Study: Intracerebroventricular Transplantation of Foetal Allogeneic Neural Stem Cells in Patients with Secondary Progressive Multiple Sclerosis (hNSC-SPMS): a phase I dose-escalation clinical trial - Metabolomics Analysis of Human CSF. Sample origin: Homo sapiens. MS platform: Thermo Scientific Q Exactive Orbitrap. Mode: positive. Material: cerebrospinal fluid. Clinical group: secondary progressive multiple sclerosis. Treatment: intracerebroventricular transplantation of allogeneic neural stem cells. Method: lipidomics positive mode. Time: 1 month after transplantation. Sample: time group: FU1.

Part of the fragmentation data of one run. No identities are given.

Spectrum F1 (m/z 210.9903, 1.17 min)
  169.037 , 100
  169.053 , 95
  193.133 , 22
  64.079 , 15
  178.192 , 13
  87.965 , 12

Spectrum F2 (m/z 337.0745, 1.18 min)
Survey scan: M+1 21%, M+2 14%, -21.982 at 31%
  337.075 , 100
  104.159 , 2
  58.407 , 2
  61.366 , 2
  53.525 , 2
  93.814 , 2
  50.837 , 2
  53.959 , 2

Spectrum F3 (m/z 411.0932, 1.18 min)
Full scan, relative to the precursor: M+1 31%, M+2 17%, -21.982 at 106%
  411.093 , 100
  271.988 , 1

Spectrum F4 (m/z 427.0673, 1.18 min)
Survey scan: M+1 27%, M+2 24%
  335.755 , 100
  104.993 , 83
  205.585 , 81
  236.450 , 75
  118.784 , 74
  67.588 , 73
  113.353 , 73
  72.528 , 73

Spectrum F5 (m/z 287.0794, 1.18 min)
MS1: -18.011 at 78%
  227.022 , 100
  229.001 , 51
  227.041 , 41
  247.012 , 29
  245.033 , 11
  229.038 , 9
  227.061 , 6
  224.029 , 4
  228.043 , 4

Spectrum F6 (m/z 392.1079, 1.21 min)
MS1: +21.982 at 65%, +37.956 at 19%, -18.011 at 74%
  302.060 , 100
  91.058 , 90
  225.062 , 79
  228.042 , 66
  227.041 , 63
  226.044 , 58
  226.063 , 51
  224.066 , 48
  167.056 , 44
  300.063 , 42
  169.053 , 38
  225.042 , 36
  168.057 , 33
  223.064 , 32
  301.060 , 26
  149.024 , 19
  159.148 , 16
  58.085 , 14

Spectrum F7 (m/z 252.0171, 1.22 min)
  168.056 , 100
  167.055 , 55
  229.000 , 29
  247.012 , 27
  210.104 , 25
  230.999 , 14
  150.045 , 12
  229.020 , 12
  249.011 , 7
  149.045 , 7
  209.775 , 5
  60.083 , 4
  74.092 , 4

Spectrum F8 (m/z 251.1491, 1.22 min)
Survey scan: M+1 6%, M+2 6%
  167.055 , 100
  209.102 , 21
  149.045 , 12
  169.035 , 3

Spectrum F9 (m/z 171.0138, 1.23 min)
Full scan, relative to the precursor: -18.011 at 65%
  126.092 , 100
  89.072 , 97
  72.045 , 76

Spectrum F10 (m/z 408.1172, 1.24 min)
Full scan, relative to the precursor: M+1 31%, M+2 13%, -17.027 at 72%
  91.058 , 100
  359.028 , 68
  344.976 , 30
  73.048 , 29
  342.997 , 28
  324.987 , 6
  285.010 , 6
  231.036 , 4
  178.825 , 4
  135.123 , 3
  140.119 , 3

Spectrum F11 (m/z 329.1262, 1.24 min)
  227.022 , 100
  104.993 , 49
  247.010 , 23
  229.001 , 22
  245.033 , 15
  290.224 , 10
  300.152 , 9
  311.967 , 9

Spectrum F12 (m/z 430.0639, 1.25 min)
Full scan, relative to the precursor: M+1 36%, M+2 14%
  307.712 , 100
  305.096 , 96
  184.061 , 84
  90.113 , 81
  65.937 , 75

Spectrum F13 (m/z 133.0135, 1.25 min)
  87.101 , 100
  105.070 , 84
  72.082 , 80
  73.085 , 63
  73.066 , 62
  114.101 , 61

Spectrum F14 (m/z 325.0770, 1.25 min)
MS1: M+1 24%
  302.059 , 100
  285.010 , 17
  116.866 , 16
  302.325 , 14
  62.973 , 12

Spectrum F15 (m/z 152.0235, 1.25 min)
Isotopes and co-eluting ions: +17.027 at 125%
  129.392 , 100
  107.692 , 95
  120.665 , 92
  65.519 , 88
  91.735 , 87
  57.677 , 82

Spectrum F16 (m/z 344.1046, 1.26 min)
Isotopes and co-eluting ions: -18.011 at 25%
  302.059 , 100
  301.060 , 19
  286.011 , 15
  136.000 , 8

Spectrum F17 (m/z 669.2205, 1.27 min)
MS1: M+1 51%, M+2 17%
  59.061 , 100
  513.389 , 67
  278.949 , 58
  117.912 , 51

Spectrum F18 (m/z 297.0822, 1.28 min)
  283.030 , 100
  281.051 , 30
  91.058 , 22
  266.998 , 17
  225.043 , 14
  73.048 , 10
  265.021 , 4

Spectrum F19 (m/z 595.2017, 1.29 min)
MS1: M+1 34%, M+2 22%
  59.061 , 100
  522.597 , 59
  141.985 , 53
  57.044 , 41

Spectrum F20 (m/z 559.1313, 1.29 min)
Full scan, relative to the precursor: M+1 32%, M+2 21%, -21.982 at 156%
  156.803 , 100
  127.255 , 86
  375.119 , 81
  275.365 , 77
  318.734 , 72
  63.734 , 66

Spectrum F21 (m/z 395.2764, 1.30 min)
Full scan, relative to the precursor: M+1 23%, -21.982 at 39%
  395.275 , 100
  96.858 , 17
  53.904 , 15
  57.084 , 14

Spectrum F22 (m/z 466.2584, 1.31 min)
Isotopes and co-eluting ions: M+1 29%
  191.107 , 100
  224.909 , 48
  99.535 , 42
  71.499 , 39
  56.053 , 34
  55.314 , 33

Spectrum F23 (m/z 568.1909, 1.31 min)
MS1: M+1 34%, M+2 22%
  130.432 , 100
  219.720 , 97
  57.280 , 85
  384.190 , 83
  109.130 , 77
  82.309 , 76
  167.926 , 75
  61.699 , 71
  65.478 , 67

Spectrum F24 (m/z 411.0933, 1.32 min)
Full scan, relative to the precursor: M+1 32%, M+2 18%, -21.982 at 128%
  411.094 , 100
  281.153 , 2
  269.182 , 2
  247.005 , 2
  60.085 , 1
  104.993 , 1
  89.076 , 1

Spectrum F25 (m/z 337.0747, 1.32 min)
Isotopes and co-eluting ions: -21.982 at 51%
  337.074 , 100
  304.949 , 21
  81.985 , 16
  180.995 , 15
  275.963 , 15

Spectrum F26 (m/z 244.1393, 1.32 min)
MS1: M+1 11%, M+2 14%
  119.019 , 100
  161.066 , 78
  137.030 , 70
  179.076 , 66
  142.035 , 64
  160.046 , 29
  101.009 , 10
  184.082 , 5
  202.093 , 3

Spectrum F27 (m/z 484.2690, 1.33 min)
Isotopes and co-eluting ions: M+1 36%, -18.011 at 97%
  209.117 , 100
  249.032 , 34
  348.796 , 34
  251.740 , 32
  212.005 , 31
  275.863 , 29

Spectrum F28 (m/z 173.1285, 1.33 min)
  173.127 , 100
  146.117 , 34
  155.117 , 28
  112.113 , 19
  58.066 , 15
  130.123 , 15

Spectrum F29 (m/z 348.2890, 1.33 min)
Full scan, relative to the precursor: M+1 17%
  263.365 , 100
  154.366 , 80
  324.670 , 78
  182.869 , 77
  106.664 , 75
  97.230 , 70
  56.799 , 62
  150.056 , 62
  53.399 , 60

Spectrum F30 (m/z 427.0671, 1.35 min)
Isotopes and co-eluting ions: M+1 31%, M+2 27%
  59.061 , 100
  299.023 , 62
  358.733 , 56
  104.993 , 56
  78.099 , 47
